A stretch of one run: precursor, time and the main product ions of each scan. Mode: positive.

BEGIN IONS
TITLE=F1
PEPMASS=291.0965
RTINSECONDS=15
261.0542 100
275.0680 66
257.0618 47
245.0609 46
230.0768 31
123.0464 30
229.0691 29
233.0645 27
291.0952 19
201.0785 17
187.0681 17
262.0558 17
246.0682 15
247.0419 15
190.0534 13
232.0575 12
234.0656 11
259.0410 11
END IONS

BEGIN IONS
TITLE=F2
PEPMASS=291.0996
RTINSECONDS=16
261.0596 100
257.0643 87
275.0698 79
245.0648 53
123.0461 50
229.0718 46
233.0676 45
291.0986 26
262.0615 25
247.0412 25
201.0841 24
258.0687 19
230.0755 17
231.0530 15
202.0893 14
247.0787 14
187.0679 13
276.0710 12
END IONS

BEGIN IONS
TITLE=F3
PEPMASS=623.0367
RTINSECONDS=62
540.0105 100
623.0314 56
393.9636 46
439.1267 36
558.0337 36
159.1053 35
312.8531 34
198.0860 32
204.1118 32
289.9547 29
413.9718 29
319.9306 28
451.1866 28
212.9236 27
414.8410 26
422.4344 26
155.0424 25
540.0809 25
END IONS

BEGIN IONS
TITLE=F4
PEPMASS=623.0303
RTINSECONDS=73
189.1239 100
424.8589 93
540.0471 92
173.9839 90
455.9851 78
289.9420 77
475.9822 76
227.9270 73
186.0759 66
188.0742 65
458.9894 64
290.1184 63
558.0026 63
300.8632 61
565.9512 60
540.0021 58
413.9712 51
309.1769 50
END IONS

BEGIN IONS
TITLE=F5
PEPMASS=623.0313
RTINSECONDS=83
623.0240 100
540.0076 63
285.9634 51
376.1602 48
558.0215 46
502.2794 44
621.0034 41
526.1656 40
341.8398 39
468.1349 37
373.9608 37
541.0153 37
300.1265 36
592.2391 36
352.7516 35
418.7820 34
352.9125 34
492.8191 32
END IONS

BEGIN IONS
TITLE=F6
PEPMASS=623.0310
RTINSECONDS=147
558.0305 100
477.9994 64
413.9719 53
98.0686 49
572.2764 46
270.0059 44
415.9777 41
480.1902 35
290.9357 35
286.0398 34
468.8495 34
588.2379 33
336.9677 32
488.9541 32
536.9255 31
205.0925 30
473.1273 30
540.0026 30
END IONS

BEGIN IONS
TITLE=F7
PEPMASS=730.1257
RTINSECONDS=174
244.1284 100
331.1570 23
332.1613 17
155.0804 16
229.1536 14
728.3750 14
517.2452 14
727.4393 13
728.3412 13
136.0586 12
147.0820 12
215.1362 12
641.9399 12
678.7540 12
715.3834 12
578.6073 12
682.3389 11
631.1064 11
END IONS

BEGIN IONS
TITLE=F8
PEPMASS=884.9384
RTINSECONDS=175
244.1276 100
331.1598 26
387.1707 17
332.1625 13
245.1263 11
806.0886 11
147.0759 10
436.1972 10
883.3344 9
823.6485 9
484.2153 8
691.3512 8
533.2418 8
884.9361 8
356.1855 8
385.2184 8
880.9158 8
882.9139 8
END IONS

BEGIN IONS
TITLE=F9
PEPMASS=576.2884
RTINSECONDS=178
576.2872 100
348.1659 26
129.1007 21
110.0711 19
574.3140 18
301.0728 13
215.1402 13
201.0912 11
557.2791 10
320.1712 10
243.1305 9
273.1270 9
471.2337 8
349.1738 8
567.2741 8
229.1187 8
229.1497 8
573.3418 8
END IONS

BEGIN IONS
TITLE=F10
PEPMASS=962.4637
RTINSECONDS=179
962.4611 100
893.4352 7
771.3427 6
959.4862 6
617.3243 6
629.3118 6
682.9732 5
894.9023 5
959.9677 5
696.7085 5
229.1549 5
916.4432 5
861.8907 5
629.3896 5
428.0585 5
861.4120 5
570.3043 5
945.7864 5
END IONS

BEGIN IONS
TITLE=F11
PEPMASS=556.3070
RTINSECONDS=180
230.1128 100
173.1302 22
136.0739 21
183.1457 18
231.1128 16
240.1426 15
110.0720 15
130.0468 14
326.1649 14
291.1435 13
129.1043 13
197.1298 13
279.1335 13
215.1415 11
214.1165 11
259.0973 11
283.1859 11
229.1158 11
END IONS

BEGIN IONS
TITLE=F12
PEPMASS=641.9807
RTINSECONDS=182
203.1019 100
640.2859 22
639.2850 20
456.2485 18
230.1107 16
313.1480 15
640.3824 14
365.1553 14
419.2520 13
586.2570 12
369.1960 12
441.1753 11
229.1202 11
465.5692 11
284.1235 11
201.1263 10
314.1632 10
276.1316 10
END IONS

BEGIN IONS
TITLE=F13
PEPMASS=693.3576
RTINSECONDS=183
373.2104 100
355.1978 29
321.1570 21
256.1295 19
278.1519 16
374.2121 14
136.0737 12
219.1362 10
155.0804 9
181.0959 9
233.1255 9
435.1836 8
159.0741 8
258.1358 7
690.3494 7
226.1162 7
102.0642 6
110.0732 6
END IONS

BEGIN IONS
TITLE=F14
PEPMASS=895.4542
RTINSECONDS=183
895.4525 100
693.3638 22
694.3638 11
483.2217 10
380.2246 10
489.2032 9
413.2417 8
676.3436 8
484.2240 7
511.1666 7
665.3708 7
687.3644 7
465.2204 6
892.4415 6
651.2570 6
624.3100 6
333.2093 6
580.2889 6
END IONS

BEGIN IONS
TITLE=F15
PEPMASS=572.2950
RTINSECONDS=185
291.1454 100
229.1532 53
292.1468 19
201.1188 13
344.1462 12
479.2444 12
245.0742 11
187.1076 11
230.1528 10
215.1322 10
343.1559 10
445.1830 10
231.0973 9
514.7510 9
425.7354 9
84.0814 9
110.0710 8
182.0801 8
END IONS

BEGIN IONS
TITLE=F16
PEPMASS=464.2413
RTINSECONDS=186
215.1371 100
354.1705 55
120.0808 54
129.1005 50
265.1573 41
110.0697 39
454.2394 39
396.1512 38
187.1079 37
216.1010 36
263.1385 33
227.1023 32
267.1095 32
174.0868 28
354.6725 24
328.1493 24
157.0608 23
287.1017 22
END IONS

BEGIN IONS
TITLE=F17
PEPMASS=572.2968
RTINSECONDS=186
291.1441 100
229.1545 50
231.1027 20
464.7208 19
572.3026 16
203.1017 15
313.1829 12
328.1884 12
457.2349 11
187.1059 10
217.1207 10
416.6907 9
442.2268 9
398.1820 9
129.1012 8
197.1263 8
245.0792 8
292.1487 8
END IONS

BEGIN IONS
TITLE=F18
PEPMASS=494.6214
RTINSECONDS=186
129.1040 100
215.1012 91
230.1154 88
187.1043 86
399.2288 85
215.1364 83
281.1430 78
202.0820 77
136.0736 74
263.1424 72
230.0758 71
365.1961 70
378.1691 67
203.1175 62
195.0894 57
456.2926 57
186.1199 52
313.1876 51
END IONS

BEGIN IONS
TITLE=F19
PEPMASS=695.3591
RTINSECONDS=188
695.3575 100
481.2091 18
692.3750 15
215.1366 13
279.1272 11
203.1007 10
588.2863 9
693.2799 9
400.2209 8
229.1520 7
693.3620 7
517.2677 7
581.2463 6
263.1349 6
646.3193 6
446.2179 6
613.3290 6
357.1703 6
END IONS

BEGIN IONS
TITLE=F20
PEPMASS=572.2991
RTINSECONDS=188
291.1451 100
229.1531 47
507.2644 27
231.0983 25
416.1917 24
203.1014 24
464.7209 18
129.1018 18
292.1482 17
313.1886 17
245.0795 14
187.1055 14
442.2273 12
521.2710 11
507.7585 10
229.1205 10
328.2228 9
569.3745 9
END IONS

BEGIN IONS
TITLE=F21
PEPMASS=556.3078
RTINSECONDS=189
230.1143 100
214.1189 39
186.1239 21
215.1409 21
336.1555 20
227.1061 19
201.1235 18
229.1219 18
136.0782 16
173.0936 15
231.1166 14
279.1417 14
116.0682 13
173.1289 12
129.0997 12
294.1449 12
244.1262 11
86.0945 11
END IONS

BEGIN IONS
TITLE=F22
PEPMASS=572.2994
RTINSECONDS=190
291.1435 100
229.1537 29
292.1474 22
507.2654 15
442.2279 11
203.1017 9
416.1923 8
231.1009 8
543.2715 8
456.2167 8
507.7657 7
465.2211 6
129.1008 6
293.1499 6
464.7211 6
201.1197 5
443.2300 5
279.0899 5
END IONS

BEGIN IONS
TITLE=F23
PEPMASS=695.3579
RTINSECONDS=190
695.3608 100
692.3591 19
481.2092 16
244.0909 16
215.1396 11
437.1870 11
693.3694 10
342.1729 9
453.2083 9
383.2208 9
515.2595 9
130.0676 8
574.2690 8
438.1864 8
371.7250 7
635.3370 7
693.8347 7
465.2385 7
END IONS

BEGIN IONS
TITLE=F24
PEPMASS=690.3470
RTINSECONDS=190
435.1912 100
436.1918 22
201.1216 17
185.1297 15
251.1090 14
506.2378 13
268.1295 13
286.1413 13
229.1538 11
243.1390 10
231.0965 9
338.1378 9
688.3600 9
215.1381 9
233.0937 8
185.0900 8
258.1432 8
451.2543 8
END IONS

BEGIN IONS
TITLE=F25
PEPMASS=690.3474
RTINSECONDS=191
435.1915 100
268.1296 25
185.1282 22
251.1054 19
436.1881 18
506.2284 17
690.3403 17
167.0821 13
185.0936 12
157.1021 12
201.1221 11
157.1320 10
115.0870 9
357.1778 9
327.1682 9
417.2012 9
189.0881 8
203.1003 8
END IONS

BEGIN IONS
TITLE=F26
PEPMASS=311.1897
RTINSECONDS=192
235.1181 100
110.0712 66
207.1233 48
166.0623 40
86.0951 35
157.1347 27
209.1039 18
181.1055 17
306.1546 16
236.1172 9
287.1512 9
227.1147 9
136.0737 9
191.0947 9
170.0626 8
219.0881 8
162.1018 8
129.0983 8
END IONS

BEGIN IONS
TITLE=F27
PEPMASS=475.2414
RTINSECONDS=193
201.1230 100
229.1173 60
215.1379 42
233.1508 41
243.1303 38
86.0960 32
217.0799 28
245.0765 27
129.1037 23
244.1400 23
231.0945 21
227.0654 19
136.0720 18
357.2268 18
260.1980 17
361.1945 16
358.1601 14
195.0859 14
END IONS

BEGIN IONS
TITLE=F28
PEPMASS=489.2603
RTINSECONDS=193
201.1202 100
243.1342 69
197.1270 61
229.1165 51
263.1345 49
120.0830 39
209.0915 32
129.1048 32
86.0941 26
231.1004 24
187.0703 24
217.0797 24
235.1127 23
215.1383 23
132.0993 23
216.1375 21
166.0841 21
167.0479 21
END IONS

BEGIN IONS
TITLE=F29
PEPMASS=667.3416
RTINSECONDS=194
230.1125 100
297.1558 33
325.1493 28
231.1142 21
226.1162 11
343.1945 9
410.2392 8
298.1555 7
326.1536 7
229.1546 6
279.0896 6
389.1770 6
428.2614 6
213.0913 6
201.1261 6
227.1204 5
405.2003 5
215.1323 5
END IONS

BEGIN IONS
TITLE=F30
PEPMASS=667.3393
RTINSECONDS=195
230.1120 100
297.1584 25
325.1547 20
343.2008 10
231.1211 10
326.1533 7
438.2379 5
226.1186 4
298.1568 4
227.0992 4
335.1376 4
133.0654 4
378.1736 4
546.6880 4
344.1997 4
344.1530 4
410.2348 4
113.0703 3
END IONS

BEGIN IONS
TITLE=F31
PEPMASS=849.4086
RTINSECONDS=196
849.4106 100
502.2460 17
348.1697 16
639.3093 6
831.3981 6
718.3161 6
621.3018 5
560.2574 5
243.1337 5
213.0871 5
86.0923 4
721.2761 4
259.0885 4
807.9915 4
661.2982 4
371.1554 3
643.2932 3
846.8882 3
END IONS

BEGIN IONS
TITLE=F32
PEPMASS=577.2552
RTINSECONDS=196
120.0792 100
166.0853 93
185.1638 71
277.1174 57
432.1376 40
213.1583 39
484.2233 33
217.0844 33
229.1527 31
276.1309 29
229.1160 27
575.3083 25
187.1062 25
203.1013 25
215.1381 24
199.0711 22
230.0779 22
203.0701 21
END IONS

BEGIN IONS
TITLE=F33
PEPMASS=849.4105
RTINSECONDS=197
849.4084 100
348.1672 17
502.2454 14
503.2539 8
314.1334 6
845.4531 5
846.4502 5
229.1571 5
661.2872 5
808.0038 5
290.1676 4
560.2360 4
445.2228 4
720.3189 4
129.1080 4
185.0888 4
847.5075 4
832.3945 3
END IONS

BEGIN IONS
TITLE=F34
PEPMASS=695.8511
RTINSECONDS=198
695.8474 100
357.1739 52
244.0924 50
684.3713 29
514.2611 24
215.1374 24
674.8423 20
693.3585 19
216.0959 17
515.2654 16
687.3320 14
613.3292 14
271.1776 14
383.2272 12
245.0951 12
479.2310 11
694.3419 11
343.1591 11
END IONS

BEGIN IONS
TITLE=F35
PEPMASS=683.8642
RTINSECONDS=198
683.8623 100
674.3759 17
229.1543 12
313.1856 10
470.2951 8
682.3378 7
668.3025 6
682.3076 6
681.3211 6
556.2630 6
499.3045 6
569.2981 5
571.2952 5
563.2618 5
681.3897 5
415.2219 5
481.2765 5
583.2904 5
END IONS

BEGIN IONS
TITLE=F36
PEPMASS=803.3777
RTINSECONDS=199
803.3759 100
668.2878 99
415.2570 96
686.2979 84
472.2769 49
555.2027 41
669.2902 37
559.3087 32
424.2195 27
658.3063 27
242.1140 26
687.3023 24
650.2764 24
785.3592 21
573.2155 21
640.2888 20
311.1370 19
442.2266 18
END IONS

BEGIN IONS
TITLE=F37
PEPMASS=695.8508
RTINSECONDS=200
695.8525 100
244.0924 53
357.1747 33
514.2621 32
574.3097 23
674.3510 22
684.3641 22
497.2336 16
216.0945 15
329.1855 15
613.3239 13
667.3333 13
596.3007 11
374.2071 10
340.1507 10
352.1930 10
694.3249 9
351.2069 9
END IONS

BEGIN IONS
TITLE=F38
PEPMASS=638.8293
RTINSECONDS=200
414.2301 100
382.2062 88
638.8257 79
215.1402 67
526.2977 65
400.2169 49
229.1567 41
465.2604 40
493.2018 37
419.1572 36
120.0803 34
517.7669 34
365.1801 34
518.2601 34
637.2804 32
630.3134 32
339.2036 31
553.2934 31
END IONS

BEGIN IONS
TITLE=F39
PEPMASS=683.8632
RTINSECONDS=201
683.8629 100
674.3730 18
470.2929 11
229.1552 10
682.3604 7
471.3008 6
230.1120 6
681.3476 5
484.2183 5
483.2171 5
215.1407 4
681.3011 4
567.7861 4
260.1975 4
286.1767 4
680.8121 4
520.2118 4
132.1037 3
END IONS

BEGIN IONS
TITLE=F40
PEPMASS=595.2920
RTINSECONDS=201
595.2928 100
263.1365 44
110.0719 36
524.2500 35
136.0752 31
352.1943 27
593.3335 26
592.3013 25
159.0927 25
186.1186 24
215.1419 24
431.1812 22
486.2591 22
229.1538 22
187.1114 21
413.2371 21
397.2098 20
523.9139 20
END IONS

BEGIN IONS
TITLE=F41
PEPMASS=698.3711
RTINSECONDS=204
252.1353 100
698.3741 77
323.2054 66
351.2041 63
155.0797 38
567.2750 37
127.0846 28
197.1255 25
549.2680 24
438.2306 24
244.0925 22
229.1547 22
215.1364 18
195.1105 17
544.2966 17
358.1683 17
696.3960 16
582.3217 15
END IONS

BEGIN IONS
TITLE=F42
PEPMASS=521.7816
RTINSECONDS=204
136.0762 100
521.7811 46
219.1356 44
462.2557 32
293.1120 32
215.1344 30
398.7263 28
201.1223 28
345.1949 28
203.1032 23
233.1303 23
279.1329 23
129.1037 23
260.1105 22
272.1630 21
280.1747 21
317.1826 21
394.2063 21
END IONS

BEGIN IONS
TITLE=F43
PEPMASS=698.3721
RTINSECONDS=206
155.0810 100
698.3747 83
458.2289 54
323.2064 53
358.1722 53
567.2698 47
252.1364 41
351.2002 40
641.3554 37
127.0875 37
129.1023 34
544.2952 32
696.3980 25
167.0842 25
438.2304 23
110.0718 22
294.1812 21
215.1365 21
END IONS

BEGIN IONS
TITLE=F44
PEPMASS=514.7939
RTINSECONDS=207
514.7925 100
215.1377 19
458.2596 16
286.1769 15
229.1527 13
201.1181 10
243.1340 9
110.0724 9
171.1124 9
512.3156 9
458.7574 8
187.1124 8
169.0981 7
385.2115 7
386.2046 7
506.2874 7
387.1877 7
287.1741 6
END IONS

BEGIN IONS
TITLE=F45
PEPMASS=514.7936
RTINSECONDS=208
514.7967 100
215.1380 34
458.2504 31
286.1773 30
201.1263 23
110.0713 20
243.1347 17
132.1025 16
443.2069 14
312.1869 14
257.1375 13
159.0901 13
120.0789 12
357.1779 12
129.0993 11
297.1547 11
173.1253 11
136.0751 11
END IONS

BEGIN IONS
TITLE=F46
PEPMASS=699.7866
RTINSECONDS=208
323.2061 100
252.1316 79
415.2538 75
458.2222 75
486.2627 73
567.2724 65
438.2298 60
625.7339 60
231.1681 55
260.1576 47
541.1850 47
680.3676 47
358.1759 43
187.1037 41
245.1209 41
351.2031 41
544.2930 40
697.9940 37
END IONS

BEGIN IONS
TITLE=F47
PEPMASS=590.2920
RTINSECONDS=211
239.1040 100
182.0820 100
136.0740 71
439.2339 50
215.1429 49
193.0978 49
229.1560 49
293.1194 47
392.2135 46
346.1241 45
243.1316 40
421.2175 38
240.1074 35
201.1241 35
186.1254 34
263.1349 32
357.1758 32
350.1362 31
END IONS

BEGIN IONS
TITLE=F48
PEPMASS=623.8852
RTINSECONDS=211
623.8840 100
622.0306 76
229.1565 25
622.3162 25
390.2054 22
156.0746 20
621.3016 16
261.1606 14
263.1358 12
243.1325 12
216.0945 11
233.1696 11
187.1103 11
604.2961 11
506.2583 11
233.1425 10
129.0988 10
361.1681 10
END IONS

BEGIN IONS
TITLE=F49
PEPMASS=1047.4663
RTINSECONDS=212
1047.4634 100
1044.5540 6
1045.5034 4
504.3039 3
449.2287 3
566.2439 3
546.7093 3
916.3714 3
1045.6080 3
699.2975 3
442.2025 2
1042.0031 2
716.2786 2
350.1441 2
543.2349 2
314.1812 2
1027.5571 2
130.1581 2
END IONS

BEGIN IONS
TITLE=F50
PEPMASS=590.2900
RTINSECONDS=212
239.1053 100
182.0811 75
136.0750 73
215.1381 38
439.2292 38
229.1552 37
346.1271 31
421.2190 29
293.1122 27
368.1454 26
350.1327 23
193.0948 23
340.1614 20
229.1181 20
395.2041 19
165.0561 18
129.0982 17
120.0826 17
END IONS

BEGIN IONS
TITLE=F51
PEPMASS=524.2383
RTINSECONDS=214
260.1069 100
345.1946 77
143.1156 59
175.0907 54
203.0832 42
120.0780 42
150.0585 37
229.1556 33
197.1258 31
187.1433 30
243.1354 29
260.1965 27
279.1749 24
229.1189 24
245.0758 23
522.2422 23
263.1414 22
215.1381 22
END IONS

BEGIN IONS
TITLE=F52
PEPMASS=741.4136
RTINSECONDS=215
741.4125 100
610.3154 33
398.1683 20
511.2510 19
326.1775 18
211.1443 16
515.2870 15
229.1561 15
628.3255 15
136.0755 14
132.1009 13
86.0979 13
314.1464 13
611.3282 12
410.2382 11
739.4036 11
312.1843 11
738.3905 11
END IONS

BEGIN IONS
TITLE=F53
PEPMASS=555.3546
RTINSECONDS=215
555.3528 100
297.1569 20
325.1470 19
258.1463 16
229.1551 15
438.2395 15
371.2228 12
284.1256 11
120.0785 9
326.1605 9
86.0958 9
218.1486 9
295.1670 8
243.0821 8
188.0715 8
136.0766 8
263.1383 8
165.1000 7
END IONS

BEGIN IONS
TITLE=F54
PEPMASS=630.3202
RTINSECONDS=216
500.2319 100
136.0737 87
281.1497 82
472.2408 64
265.1150 63
401.1690 58
315.1646 56
201.1226 45
410.2458 45
541.3404 41
272.1743 40
229.1524 38
277.1227 37
400.2629 34
563.2749 32
215.1362 31
286.1443 30
490.2493 30
END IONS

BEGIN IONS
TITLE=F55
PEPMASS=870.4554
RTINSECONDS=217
628.3341 100
870.4578 86
739.3569 42
640.2965 35
398.1678 34
629.3385 31
497.2331 24
740.3584 18
498.2427 12
399.1718 11
641.2975 9
721.3521 9
610.3229 9
370.1687 9
287.1318 8
622.2803 8
215.1384 8
613.3197 8
END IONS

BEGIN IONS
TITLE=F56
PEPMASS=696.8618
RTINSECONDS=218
341.1794 100
226.1152 51
695.3579 26
694.4185 21
693.8555 16
342.1851 16
488.2297 15
301.1160 14
389.1834 14
693.3538 14
694.8210 13
120.0817 12
414.1881 12
217.0819 12
694.3139 12
229.1601 12
566.2947 12
662.3422 12
END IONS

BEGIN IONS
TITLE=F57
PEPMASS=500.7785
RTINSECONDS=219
173.1279 100
215.1391 94
229.1521 52
159.0925 40
272.1252 34
486.2586 32
129.1009 28
174.1318 27
315.1769 27
86.0964 25
263.1400 25
243.1351 23
201.1235 22
131.0821 20
428.2340 20
357.2036 18
435.2446 18
116.0747 17
END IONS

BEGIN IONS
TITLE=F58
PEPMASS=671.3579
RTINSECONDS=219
227.1026 100
443.2482 71
326.1683 54
199.1082 31
228.1051 25
201.1223 21
444.2486 16
187.1439 13
229.1178 12
217.1553 12
245.0734 12
327.1728 12
215.1370 11
455.2151 9
243.1363 8
441.1933 8
129.0985 7
229.1530 7
END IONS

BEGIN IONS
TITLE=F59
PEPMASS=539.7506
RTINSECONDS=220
188.0681 100
205.0949 51
215.1383 44
243.1340 43
378.1648 38
267.1337 37
136.0753 32
295.1663 31
249.1222 29
345.1657 27
159.0883 25
277.1193 23
263.1404 23
166.0834 21
132.1032 21
279.1706 19
229.1532 19
244.1330 19
END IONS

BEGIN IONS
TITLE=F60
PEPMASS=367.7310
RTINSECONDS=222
235.1183 100
157.1323 41
166.0613 27
207.1234 24
173.1288 24
181.1068 24
306.1539 23
86.0965 21
110.0689 21
236.1198 18
120.0835 13
129.1009 12
209.1017 8
166.0868 7
193.1312 6
185.1263 5
248.1431 5
138.0629 5
END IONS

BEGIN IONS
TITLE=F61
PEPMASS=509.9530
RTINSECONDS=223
120.0793 100
279.1712 89
509.9536 87
231.0950 57
203.1004 51
201.1233 42
229.1167 33
186.1217 25
129.1014 24
229.1549 24
326.2093 23
277.1170 22
185.0574 20
230.0767 20
416.2912 20
231.0637 19
280.1699 19
215.1422 19
END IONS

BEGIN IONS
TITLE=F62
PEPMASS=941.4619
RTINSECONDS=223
741.3432 100
941.4611 62
742.3498 34
503.2445 23
531.2069 18
211.1437 16
703.3715 14
574.3263 14
411.2639 12
183.1494 12
743.3462 12
374.2048 10
293.1129 8
760.3998 8
504.2536 6
532.2155 6
556.3136 6
560.2641 5
END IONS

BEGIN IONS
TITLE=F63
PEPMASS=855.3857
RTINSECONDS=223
855.3804 100
741.3422 56
742.3453 30
736.3349 19
853.4466 19
531.2012 18
368.1537 17
765.3372 15
136.0726 11
764.8576 10
475.2707 9
736.8524 9
560.2686 9
833.1393 9
852.8923 9
531.2780 9
750.3531 9
851.3975 8
END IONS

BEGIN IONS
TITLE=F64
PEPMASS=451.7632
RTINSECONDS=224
173.1271 100
201.1224 82
230.0767 66
120.0808 42
281.1104 41
159.1131 40
254.1577 39
417.2404 39
267.1332 39
229.1527 38
199.1776 28
132.1006 28
202.0790 26
358.1334 26
284.1243 26
293.1574 25
286.1511 24
249.1142 24
END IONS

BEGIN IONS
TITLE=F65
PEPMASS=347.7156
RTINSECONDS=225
251.1496 100
223.1540 70
110.0710 30
344.1731 24
86.0963 20
252.1526 18
302.1620 16
233.1372 14
268.1756 13
224.1595 12
206.1306 12
242.1489 11
178.1312 11
333.1967 6
136.0739 5
157.1302 5
286.1438 5
225.1610 5
END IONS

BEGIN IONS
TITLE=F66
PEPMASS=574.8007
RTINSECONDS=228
502.7736 100
503.2747 57
166.0846 39
279.1707 26
420.2343 21
120.0794 19
406.2363 18
478.2587 17
574.8048 15
503.7766 15
336.1434 14
492.2581 13
469.7599 12
205.0962 12
185.0910 11
330.1608 11
426.7199 10
565.7925 10
END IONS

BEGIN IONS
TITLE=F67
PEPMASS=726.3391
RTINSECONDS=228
726.3386 100
129.1013 18
724.3458 6
583.3073 6
723.3707 5
229.1556 5
258.1422 5
294.1828 4
240.1376 4
215.1373 4
355.1631 4
698.2818 4
535.2162 3
316.1131 3
226.1184 3
245.1289 3
680.2573 3
604.8107 3
END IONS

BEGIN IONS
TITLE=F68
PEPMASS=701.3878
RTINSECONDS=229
701.3850 100
490.2654 13
271.1410 13
229.1532 11
215.1358 11
431.2475 11
364.2014 10
263.1342 9
574.8046 9
473.2450 9
698.3415 8
684.4080 8
445.2431 8
699.4217 8
384.2258 8
698.4293 7
698.8950 7
695.7205 7
END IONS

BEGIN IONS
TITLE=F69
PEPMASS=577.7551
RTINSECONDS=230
502.7702 100
254.0602 86
300.1539 71
503.2770 53
185.1288 53
336.1380 51
201.1219 47
240.0987 44
229.1536 43
157.1304 43
191.1041 42
343.1586 40
564.3101 38
205.1003 36
120.0821 33
263.1003 32
485.3082 32
406.2355 31
END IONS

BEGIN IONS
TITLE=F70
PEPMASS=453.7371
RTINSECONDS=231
173.1278 100
230.0762 37
202.0817 24
451.2301 24
417.2459 24
254.1611 22
120.0805 20
201.1233 18
185.0548 13
86.0970 13
237.1341 12
184.0701 12
174.1315 12
401.2289 12
302.1711 11
351.6990 10
288.2020 10
271.1768 9
END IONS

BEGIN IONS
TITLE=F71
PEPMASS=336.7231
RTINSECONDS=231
299.2187 100
214.1292 58
327.2163 42
197.1029 35
169.1057 24
300.2194 24
282.1909 18
132.1023 18
86.0979 13
326.2278 13
310.1837 13
233.1470 12
169.1351 11
215.1341 11
198.1084 10
110.0725 9
231.1498 9
155.0785 8
END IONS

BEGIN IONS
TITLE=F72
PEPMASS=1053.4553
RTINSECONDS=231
1053.4565 100
833.3675 29
964.4056 18
704.3196 12
965.4091 12
478.1954 11
834.3701 10
705.3254 8
576.2587 6
258.1060 4
577.2635 4
869.3408 4
817.3464 3
677.3363 3
816.3425 3
463.1881 3
300.1514 3
1035.4321 3
END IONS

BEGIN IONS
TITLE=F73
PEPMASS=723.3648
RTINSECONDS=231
213.1589 100
723.3635 91
185.1644 85
229.1586 75
720.3928 74
558.2380 45
214.1602 45
377.1425 42
316.1142 41
721.3882 35
247.1097 30
721.7450 30
717.7028 29
230.1595 27
300.1840 27
429.2007 25
268.1650 21
607.8197 21
END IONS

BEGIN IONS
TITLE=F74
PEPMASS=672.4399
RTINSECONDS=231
672.4426 100
415.2289 17
217.0813 17
313.1519 17
258.1089 14
364.1516 13
341.1435 12
251.1175 11
166.0866 11
655.4269 11
212.1012 10
110.0695 10
183.1471 9
300.1176 9
120.0842 8
197.1058 8
332.1636 8
277.1224 8
END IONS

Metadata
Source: Homo sapiens
MS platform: maXis
Sample: clinical group: cystic fibrosis; material: sputum; method: Bruker maXis Impact II, C18 reversed-phase LC-MS/MS; extract: ethyl acetate and methanol
Dataset: Longitudinal CF Sputum Samples
Keywords: Cystic Fibrosis
Repository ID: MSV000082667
